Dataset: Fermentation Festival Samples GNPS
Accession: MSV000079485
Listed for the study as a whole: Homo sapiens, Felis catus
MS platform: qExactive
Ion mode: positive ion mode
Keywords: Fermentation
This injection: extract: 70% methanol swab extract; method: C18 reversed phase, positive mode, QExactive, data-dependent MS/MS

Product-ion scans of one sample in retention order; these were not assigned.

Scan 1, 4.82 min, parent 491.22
105.0338 <7915> 149.0596 <10000> 150.0629 <674> 197.0119 <1017> 267.0535 <1183> 334.0955 <5757> 345.0639 <484> 371.0796 <2810> 475.1056 <7485> 476.1089 <1427>

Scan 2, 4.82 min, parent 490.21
105.0338 <8779> 149.0596 <10000> 197.0121 <842> 267.0536 <1483> 273.0776 <592> 334.0956 <7227> 345.0642 <430> 371.0796 <2856> 475.1057 <7534> 476.1090 <728>

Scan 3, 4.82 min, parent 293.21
133.1010 <1204> 137.0960 <10000> 151.1115 <4683> 155.1061 <1202> 163.1117 <1659> 177.1271 <1252> 223.0963 <1383> 247.2055 <1249> 275.2000 <2637> 293.2105 <4089>

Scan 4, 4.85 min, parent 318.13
105.0338 <2417> 106.0371 <2041> 107.0394 <644> 108.0415 <240> 149.0596 <7109> 150.0630 <10000> 151.0652 <6582> 152.0675 <4448> 282.2789 <125>

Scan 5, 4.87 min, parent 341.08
105.0338 <6729> 148.9886 <491> 149.0596 <5791> 165.0181 <5137> 183.0286 <3833> 210.9889 <469> 237.0046 <1086> 263.0201 <953> 281.0306 <1742> 285.0753 <10000>

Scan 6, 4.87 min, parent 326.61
105.0338 <6987> 106.0371 <539> 149.0596 <10000> 150.0629 <1013> 207.0502 <334> 225.0605 <232> 285.0605 <273> 303.0707 <547> 304.0728 <218> 311.0760 <619>

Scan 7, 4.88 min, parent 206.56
105.0338 <10000> 106.0374 <460> 160.9910 <135> 179.0015 <1857> 197.0119 <5054> 198.0154 <104>

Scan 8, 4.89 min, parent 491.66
105.0338 <7852> 106.0370 <774> 149.0596 <10000> 150.0630 <1035> 197.0120 <989> 267.0538 <1085> 334.0957 <4561> 371.0798 <2686> 475.1058 <6670> 476.1091 <2576>

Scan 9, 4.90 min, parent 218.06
105.0338 <10000> 106.0372 <287> 160.9904 <242> 179.0013 <1230> 194.9424 <141> 197.0119 <4846> 198.0154 <169> 215.0224 <1625>

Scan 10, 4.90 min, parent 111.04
102.9564 <10000>

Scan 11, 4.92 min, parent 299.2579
107.0858 <4421> 109.1014 <10000> 111.1171 <5957> 123.1169 <7715> 133.1012 <6914> 141.1272 <6929> 147.1166 <5513> 155.1428 <7183> 161.1322 <4668> 245.2261 <7573>

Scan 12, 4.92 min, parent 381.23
155.0337 <168> 167.0337 <3240> 179.0702 <104> 211.0961 <131> 221.0806 <795> 223.0962 <7158> 239.0910 <10000> 295.1534 <665> 307.1542 <110>

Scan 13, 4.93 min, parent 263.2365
109.1014 <5161> 119.0857 <2423> 121.1012 <3237> 123.1169 <3162> 133.1012 <3484> 135.1167 <2542> 147.1167 <3025> 161.1323 <3147> 245.2260 <10000> 263.2365 <9683>

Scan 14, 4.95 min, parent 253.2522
109.1014 <10000> 111.1170 <2874> 123.1169 <7671> 133.1014 <2445> 137.1324 <4250> 141.1273 <7280> 155.1429 <7212> 179.1065 <2441> 217.1947 <4158> 253.2523 <2482>

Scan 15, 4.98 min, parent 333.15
105.0338 <1465> 106.0371 <673> 109.1015 <377> 121.1012 <289> 127.1120 <358> 135.1170 <302> 149.0596 <10000> 150.0630 <9287> 207.1015 <422> 280.2339 <444>

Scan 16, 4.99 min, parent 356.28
109.1015 <3748> 127.1118 <2469> 128.1433 <3440> 154.1225 <8970> 169.1221 <6152> 172.1330 <10000> 196.1330 <3491> 279.2314 <4768> 296.2578 <8584> 356.2788 <6978>

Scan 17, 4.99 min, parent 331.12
105.0338 <3118> 121.0285 <4172> 149.0596 <10000> 165.0545 <9170>

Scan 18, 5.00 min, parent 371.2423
107.0857 <1849> 109.1014 <2111> 125.0961 <10000> 127.1118 <4502> 135.0804 <798> 171.1013 <1447> 189.1120 <4119> 227.1271 <1080> 285.0094 <722> 371.2415 <749>

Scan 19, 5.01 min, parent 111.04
100.4553 <10000> 100.5498 <9320>

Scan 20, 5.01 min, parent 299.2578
107.0859 <3748> 109.1014 <10000> 111.1171 <3589> 123.1168 <6250> 133.1012 <4197> 141.1272 <6875> 147.1168 <3708> 155.1430 <4790> 245.2262 <4636> 282.2787 <4316>

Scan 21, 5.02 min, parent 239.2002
107.0857 <2593> 109.1014 <8813> 111.1170 <2610> 121.1012 <3423> 123.1168 <4707> 133.1012 <3865> 137.1324 <2712> 147.1166 <3879> 203.1792 <10000> 221.1896 <4604>

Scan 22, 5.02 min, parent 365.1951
203.0703 <7908> 217.1216 <5447> 221.0808 <10000> 231.1379 <3553> 235.1329 <5779> 259.1319 <8550> 277.1429 <6885> 279.1226 <3073> 311.1627 <5145> 329.1743 <7267>

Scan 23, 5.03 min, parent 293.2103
149.0596 <1958> 149.0960 <4841> 151.1116 <2101> 163.1114 <5225> 165.1272 <10000> 179.1428 <4016> 223.1324 <2585> 247.2052 <6118> 275.2001 <5864> 293.2104 <9702>

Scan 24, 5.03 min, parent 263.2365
109.1014 <5190> 119.0856 <2507> 121.1012 <2981> 123.1168 <2573> 133.1011 <3616> 135.1168 <2500> 147.1166 <3198> 161.1324 <2817> 245.2260 <10000> 263.2365 <9434>

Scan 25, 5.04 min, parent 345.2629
109.1014 <10000> 111.1171 <3777> 121.1014 <3579> 133.1012 <4670> 135.1166 <3513> 193.1220 <3477> 194.1257 <4773> 245.2260 <7803> 263.2366 <5630> 291.2314 <9702>

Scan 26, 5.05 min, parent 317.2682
107.0858 <4661> 109.1014 <10000> 111.1171 <5635> 121.1013 <4192> 123.1168 <7002> 133.1011 <6201> 141.1273 <5762> 147.1167 <4890> 155.1429 <5776> 245.2260 <6479>

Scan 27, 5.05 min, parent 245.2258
105.0702 <1801> 119.0857 <2708> 121.1014 <1855> 133.1012 <3628> 147.1167 <3218> 161.1323 <3066> 163.1481 <1548> 175.1479 <2234> 189.1636 <1512> 245.2261 <10000>

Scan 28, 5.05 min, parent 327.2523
107.0858 <4404> 109.1015 <7378> 123.1169 <3857> 125.0962 <7300> 133.1011 <3706> 193.1221 <3833> 245.2265 <3823> 263.2368 <3459> 291.2314 <8540> 327.2509 <10000>

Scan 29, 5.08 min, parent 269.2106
107.0858 <3125> 109.1014 <7749> 121.1012 <5391> 123.1167 <2472> 135.1168 <4790> 149.1324 <3044> 169.1584 <6670> 209.1896 <10000> 251.2003 <4526> 269.2108 <8643>

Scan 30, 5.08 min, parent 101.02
101.0237 <10000> 101.0602 <4194> 101.0715 <1560> 101.0794 <3730>

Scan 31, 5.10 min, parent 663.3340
189.1112 <206> 211.0938 <1191> 227.1273 <872> 249.1093 <4922> 335.2173 <288> 337.2331 <254> 349.1985 <210> 437.2137 <2251> 475.2296 <3862> 663.3282 <10000>

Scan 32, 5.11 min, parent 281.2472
107.0857 <4390> 109.1014 <10000> 119.0858 <4585> 121.1013 <4688> 123.1171 <5508> 133.1011 <5708> 147.1167 <5835> 161.1326 <5625> 225.0752 <3948> 245.2259 <4036>

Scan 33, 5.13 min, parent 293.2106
131.0858 <488> 149.0959 <1421> 151.1116 <1782> 163.1115 <1038> 177.1272 <548> 179.1427 <736> 209.1169 <908> 247.2053 <1415> 275.2000 <943> 293.2105 <10000>

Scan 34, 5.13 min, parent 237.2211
107.0858 <3872> 109.1014 <4724> 121.1013 <6230> 123.1168 <3726> 135.1168 <8223> 137.1324 <2788> 149.1324 <5869> 163.1479 <3801> 219.2104 <10000> 237.2209 <9805>

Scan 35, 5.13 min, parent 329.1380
105.0338 <1333> 109.0652 <132> 119.0493 <3557> 121.1013 <106> 125.0960 <199> 149.0596 <7290> 163.0752 <10000>

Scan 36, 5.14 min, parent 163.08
105.0338 <2987> 107.0860 <400> 109.0649 <379> 116.9664 <1508> 119.0493 <10000> 121.1012 <199> 139.9820 <7541> 145.0643 <168>

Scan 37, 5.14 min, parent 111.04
111.0441 <3213> 111.0807 <10000> 111.0920 <2001>

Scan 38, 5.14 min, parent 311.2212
101.0236 <715> 107.0858 <707> 109.1014 <786> 111.0443 <2045> 125.0961 <704> 153.1273 <1179> 229.1949 <1420> 247.2053 <3093> 275.2003 <1649> 293.2106 <10000>

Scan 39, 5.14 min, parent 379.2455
175.0153 <10000> 193.0258 <3545> 203.0700 <842> 221.0806 <1117> 239.0909 <602> 249.0883 <2576> 259.1326 <1014> 319.2236 <937> 343.1900 <635> 379.2448 <4290>

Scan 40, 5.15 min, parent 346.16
105.0338 <640> 109.1013 <134> 119.0493 <2668> 125.0958 <137> 149.0596 <7197> 163.0752 <10000> 175.0966 <115>

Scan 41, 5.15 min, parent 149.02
105.0338 <10000> 107.0857 <121> 121.0286 <350> 149.0234 <1941>

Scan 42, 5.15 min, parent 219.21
107.0858 <3035> 109.1014 <2261> 121.1013 <4917> 123.1169 <1627> 135.1168 <6011> 137.1323 <993> 149.1324 <5376> 163.1479 <2961> 177.1636 <923> 219.2103 <10000>

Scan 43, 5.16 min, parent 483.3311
123.0805 <8394> 125.0962 <3333> 189.1120 <3533> 383.2943 <1967> 401.3045 <5586> 411.2883 <2316> 419.3149 <5342> 429.2993 <10000> 447.3094 <5791> 465.3207 <2343>

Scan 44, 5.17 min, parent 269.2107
107.0858 <1370> 109.1015 <1555> 121.1013 <2111> 123.1169 <1354> 125.0962 <5127> 135.1167 <1722> 141.1272 <3562> 155.1065 <10000> 223.2053 <2488> 251.2002 <1451>

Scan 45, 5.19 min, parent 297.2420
107.0858 <6895> 109.1014 <10000> 121.1013 <9766> 123.1169 <5771> 135.1167 <8955> 137.1324 <4209> 149.1324 <5859> 243.2105 <3960> 261.2209 <7227> 279.2317 <7085>

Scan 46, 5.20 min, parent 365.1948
163.0749 <4597> 203.0708 <9234> 217.1217 <5375> 221.0809 <7729> 235.1322 <6172> 247.1333 <3584> 259.1322 <10000> 277.1441 <4622> 311.1637 <6017> 329.1739 <8710>

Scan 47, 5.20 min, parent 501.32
161.1323 <1078> 217.1583 <3906> 229.1584 <8359> 233.1532 <3813> 395.2951 <1654> 423.2899 <943> 437.3031 <1349> 465.2990 <4326> 483.3103 <10000> 501.3262 <6338>

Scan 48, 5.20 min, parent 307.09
105.0338 <3694> 107.0857 <312> 149.0596 <974> 163.0752 <10000> 179.1070 <335> 195.1012 <1539> 223.0958 <399> 261.1851 <308> 289.1793 <378> 307.0935 <1848>

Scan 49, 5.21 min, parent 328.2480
107.0858 <1512> 109.1016 <1960> 125.0962 <4539> 133.1012 <2319> 151.1114 <1530> 163.1116 <1713> 223.1331 <2034> 247.2056 <4409> 275.2004 <4807> 293.2107 <10000>

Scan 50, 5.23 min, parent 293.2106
107.0858 <1947> 125.0961 <2001> 149.0960 <4731> 163.1116 <4631> 165.1273 <2729> 179.1429 <8882> 223.1325 <3340> 247.2054 <4487> 275.2003 <5425> 293.2104 <10000>

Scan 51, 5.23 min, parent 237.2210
107.0858 <2930> 109.1014 <3918> 121.1014 <5654> 123.1170 <3342> 135.1169 <6484> 137.1325 <2054> 149.1324 <4502> 163.1480 <3413> 219.2106 <10000> 237.2209 <8662>

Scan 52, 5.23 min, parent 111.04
106.0154 <1671> 111.0440 <10000>

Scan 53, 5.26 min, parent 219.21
107.0858 <3228> 109.1014 <1926> 121.1013 <4990> 123.1172 <1477> 135.1168 <5918> 137.1328 <1296> 149.1323 <4526> 163.1481 <3264> 177.1634 <1233> 219.2103 <10000>

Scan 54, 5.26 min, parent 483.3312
109.0651 <6758> 125.0963 <946> 321.2416 <1097> 383.2936 <1322> 401.3045 <6782> 411.2886 <1913> 419.3151 <6318> 429.2995 <10000> 447.3096 <5679> 465.3205 <1273>

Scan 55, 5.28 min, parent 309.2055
107.0857 <1571> 125.0961 <1399> 135.0805 <1281> 165.0909 <5293> 171.1016 <1492> 179.1065 <10000> 193.1224 <1838> 245.1899 <2969> 263.1998 <1754> 291.1949 <4219>

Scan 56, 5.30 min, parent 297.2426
107.0859 <6348> 109.1015 <7212> 121.1014 <10000> 123.1168 <4707> 125.0962 <6411> 135.1169 <6387> 139.1117 <4131> 183.1381 <4976> 261.2209 <7261> 279.2321 <6797>

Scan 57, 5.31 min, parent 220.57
105.0338 <10000> 106.0372 <349> 160.9914 <153> 179.0013 <1375> 197.0119 <6948> 198.0159 <257> 205.1588 <345> 215.0224 <2510>

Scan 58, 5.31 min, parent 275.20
105.0701 <3572> 123.0805 <2250> 131.0857 <3262> 133.1012 <1544> 135.0804 <4084> 145.1010 <2430> 149.0959 <3674> 229.1951 <2893> 247.2053 <10000> 275.2003 <5806>

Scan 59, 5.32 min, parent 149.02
105.0338 <10000> 107.0856 <178> 121.0285 <869> 121.1012 <267> 131.0493 <259> 131.0856 <103> 149.0233 <4980>

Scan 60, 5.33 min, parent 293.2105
111.0444 <1512> 125.0598 <10000> 127.1119 <1802> 135.0802 <2452> 149.0958 <2656> 153.0544 <3232> 179.1426 <2998> 247.2053 <8613> 275.2003 <3967> 293.2093 <9785>

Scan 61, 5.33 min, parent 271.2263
109.1014 <10000> 111.1171 <3938> 121.1012 <4387> 123.1169 <6172> 135.1169 <3889> 137.1322 <3447> 147.1165 <2830> 207.2104 <3079> 217.1949 <4182> 271.2266 <2869>

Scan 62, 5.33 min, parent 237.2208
107.0859 <3372> 109.1015 <4546> 121.1013 <6152> 123.1170 <3286> 135.1168 <7505> 137.1327 <2335> 149.1323 <5474> 163.1478 <3679> 219.2105 <10000> 237.2209 <9043>

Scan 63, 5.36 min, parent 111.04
106.0153 <10000>

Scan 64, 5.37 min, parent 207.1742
105.0701 <1290> 107.0858 <10000> 109.1012 <576> 119.0855 <402> 121.1011 <215> 123.1168 <368> 133.1011 <1208> 147.1169 <372> 189.1635 <1445> 207.1740 <2070>

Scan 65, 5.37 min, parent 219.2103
107.0859 <3210> 109.1014 <1776> 121.1013 <5615> 123.1171 <1335> 135.1168 <5674> 137.1324 <1132> 149.1323 <4148> 163.1478 <2681> 177.1635 <984> 219.2101 <10000>

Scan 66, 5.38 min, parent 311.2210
107.0858 <1019> 109.1013 <634> 121.1014 <617> 123.1170 <836> 125.0598 <1188> 135.0804 <1349> 141.1272 <2524> 247.2054 <10000> 275.2002 <1232> 293.2112 <1738>

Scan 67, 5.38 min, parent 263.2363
109.1014 <4946> 121.1012 <2448> 123.1168 <2571> 133.1011 <2656> 135.1167 <2432> 147.1166 <2345> 149.1324 <2336> 161.1323 <2742> 245.2260 <9326> 263.2365 <10000>

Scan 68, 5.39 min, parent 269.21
107.0858 <3601> 109.1014 <3401> 121.1013 <10000> 123.1169 <2854> 135.1167 <6968> 149.1324 <2512> 205.1949 <6006> 215.1793 <3149> 223.2052 <1636> 233.1894 <2021>

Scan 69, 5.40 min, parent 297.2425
107.0859 <7334> 109.1014 <8438> 121.1013 <10000> 123.1167 <4841> 135.1167 <8320> 137.1324 <3682> 149.1325 <6479> 251.2367 <9624> 261.2203 <4983> 279.2324 <8120>

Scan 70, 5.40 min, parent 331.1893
149.1321 <1000> 201.1274 <2766> 243.1377 <1842> 257.1172 <1550> 261.1481 <2086> 275.1272 <1212> 278.2189 <1155> 295.1686 <2393> 313.1791 <5635> 331.1875 <10000>

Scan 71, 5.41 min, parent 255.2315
107.0856 <7046> 109.1015 <5928> 121.1014 <7280> 123.1170 <4771> 135.1169 <10000> 139.1115 <4558> 149.1324 <7412> 153.1269 <4517> 163.1480 <5986> 219.2106 <7754>

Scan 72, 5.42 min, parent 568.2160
105.0338 <1316> 149.0596 <10000> 163.0751 <169> 193.0858 <1267>

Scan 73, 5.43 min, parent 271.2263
107.0858 <2876> 109.1014 <5386> 111.1169 <2817> 113.0963 <10000> 121.1013 <2766> 123.1167 <3333> 127.1118 <5962> 133.1010 <2191> 147.1164 <2319> 217.1949 <4399>

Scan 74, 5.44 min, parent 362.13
105.0338 <10000> 106.0371 <1121> 107.0392 <253> 163.0752 <5615> 164.0785 <2705> 165.0809 <1680> 179.0011 <387> 197.0119 <1730> 215.0224 <558> 341.0688 <376>

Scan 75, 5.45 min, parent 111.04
109.0917 <10000>

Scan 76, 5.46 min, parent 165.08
105.0338 <7876> 106.0371 <8057> 107.0394 <9707> 109.1014 <156> 119.0861 <149> 141.9783 <307> 147.1167 <241> 165.0809 <10000>

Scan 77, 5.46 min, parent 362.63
105.0338 <10000> 106.0371 <1473> 163.0752 <4573> 164.0786 <1853> 165.0808 <1019> 179.0014 <518> 197.0119 <1813> 215.0225 <552> 295.0849 <235> 341.0692 <369>

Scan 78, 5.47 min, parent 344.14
105.0338 <10000> 106.0370 <5366> 163.0751 <9697> 164.0785 <9727>

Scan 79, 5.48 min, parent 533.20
105.0337 <10000> 163.0751 <7578> 197.0118 <1196> 240.0901 <526> 301.1083 <860> 381.1000 <3606> 399.1106 <2162> 503.1366 <8276> 504.1396 <1022> 521.1478 <506>

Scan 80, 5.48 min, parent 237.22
107.0857 <4158> 109.1014 <5176> 111.0443 <4468> 121.1012 <6826> 123.1169 <3538> 135.1167 <7969> 149.1324 <6152> 163.1479 <4175> 219.2104 <10000> 237.2208 <9531>

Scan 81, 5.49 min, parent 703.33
105.0337 <2585> 106.0370 <568> 163.0751 <10000> 164.0785 <3203> 261.0233 <468> 301.0555 <287> 305.1122 <255> 319.0653 <258> 361.1746 <616> 365.1352 <328>

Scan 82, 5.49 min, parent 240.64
105.0337 <10000> 106.0371 <2134> 121.1011 <445> 179.8618 <471> 212.2090 <2167> 212.9835 <740> 217.0735 <700> 235.0045 <1044>

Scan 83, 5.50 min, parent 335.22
167.0338 <754> 193.0494 <1270> 211.0598 <6157> 223.0960 <912> 236.0071 <472> 253.0161 <466> 254.0184 <1126> 312.0615 <338> 333.1514 <327> 335.2187 <10000>

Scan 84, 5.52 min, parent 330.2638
107.0857 <3821> 109.1014 <4751> 119.0856 <2576> 121.1013 <2607> 125.0961 <10000> 137.0959 <3269> 141.1272 <3228> 189.1119 <3833> 197.1533 <2834> 277.2157 <9814>

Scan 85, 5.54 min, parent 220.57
105.0338 <10000> 106.0372 <246> 163.0751 <2056> 179.0014 <908> 197.0120 <3220> 205.1584 <195> 215.0226 <1100>

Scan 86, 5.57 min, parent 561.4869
109.1013 <3606> 123.1168 <2249> 293.2468 <2361> 307.2622 <3169> 321.2779 <2607> 405.3722 <2228> 419.3872 <2786> 525.4648 <1914> 543.4764 <4639> 561.4865 <10000>

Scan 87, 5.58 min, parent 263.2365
109.1014 <6265> 121.1013 <2385> 123.1169 <3130> 133.1011 <2947> 147.1167 <2542> 149.1324 <2375> 161.1321 <2932> 175.1480 <2299> 245.2260 <9409> 263.2365 <10000>

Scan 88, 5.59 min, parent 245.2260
105.0701 <1476> 119.0856 <2510> 121.1012 <1895> 133.1011 <3196> 147.1167 <2700> 149.1323 <1561> 161.1322 <3132> 163.1479 <1776> 175.1479 <2430> 245.2259 <10000>

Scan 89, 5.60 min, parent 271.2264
109.1014 <10000> 111.1170 <2097> 121.1012 <2445> 123.1169 <4226> 133.1012 <1757> 135.1167 <2280> 137.0960 <1661> 137.1323 <2069> 217.1950 <4412> 235.2057 <1688>

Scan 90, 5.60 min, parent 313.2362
107.0857 <3406> 111.0806 <3779> 121.1013 <3770> 123.0805 <10000> 135.1168 <4414> 139.0751 <3455> 149.0231 <5044> 183.1377 <3638> 249.2208 <7822> 277.2159 <5439>

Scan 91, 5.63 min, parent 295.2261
107.0858 <5493> 109.0650 <5977> 119.0856 <3674> 121.1013 <3494> 133.1010 <5063> 137.0596 <5952> 151.1115 <9175> 161.1324 <4097> 167.1428 <4792> 277.2155 <10000>

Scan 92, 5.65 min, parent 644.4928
111.1170 <955> 113.1329 <347> 117.0911 <1071> 131.0702 <392> 133.0858 <10000> 135.1012 <196> 175.0966 <172> 177.1118 <1982> 221.1382 <210> 411.3616 <200>

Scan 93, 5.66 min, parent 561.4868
109.1014 <4166> 123.1169 <2625> 293.2468 <2599> 307.2623 <3832> 321.2783 <2798> 419.3886 <2554> 433.4033 <3064> 525.4651 <3096> 543.4763 <4750> 561.4860 <10000>

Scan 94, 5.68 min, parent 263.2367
109.1013 <5605> 121.1012 <2993> 123.1168 <3794> 133.1011 <3542> 135.1167 <2421> 147.1164 <2803> 149.1324 <2037> 161.1321 <2854> 245.2259 <10000> 263.2365 <9766>

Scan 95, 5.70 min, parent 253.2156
109.1014 <10000> 121.1013 <2739> 123.1169 <5029> 133.1013 <3120> 135.1167 <2864> 137.0959 <2786> 161.1323 <2234> 207.2105 <2205> 217.1947 <4741> 235.2054 <2332>

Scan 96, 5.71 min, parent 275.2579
100.9807 <451> 107.0705 <10000> 201.1267 <914> 219.0630 <580> 229.1230 <1078> 257.1167 <3037>

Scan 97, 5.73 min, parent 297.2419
109.1014 <3442> 121.1013 <634> 123.1169 <1920> 127.1117 <1387> 135.1167 <1099> 137.1323 <615> 153.1273 <684> 155.1428 <1147> 169.1221 <10000> 279.2314 <1349>

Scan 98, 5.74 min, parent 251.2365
109.1014 <3457> 121.1013 <1953> 127.1118 <2087> 135.1168 <1871> 137.1325 <1259> 155.1428 <10000> 169.1585 <1909> 177.0544 <1199> 195.0650 <2343> 251.2365 <4758>

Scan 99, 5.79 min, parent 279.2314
107.0858 <4978> 109.1014 <4407> 121.1013 <5103> 123.1168 <2025> 135.1167 <6201> 149.1322 <1823> 153.1272 <10000> 183.1378 <3594> 261.2207 <1907> 279.2315 <2365>

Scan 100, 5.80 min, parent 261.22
107.0858 <1626> 121.1013 <2241> 131.0855 <1362> 135.1167 <1478> 149.0961 <1294> 149.1323 <1224> 159.1167 <1094> 161.1323 <1072> 243.2104 <4336> 261.2209 <10000>
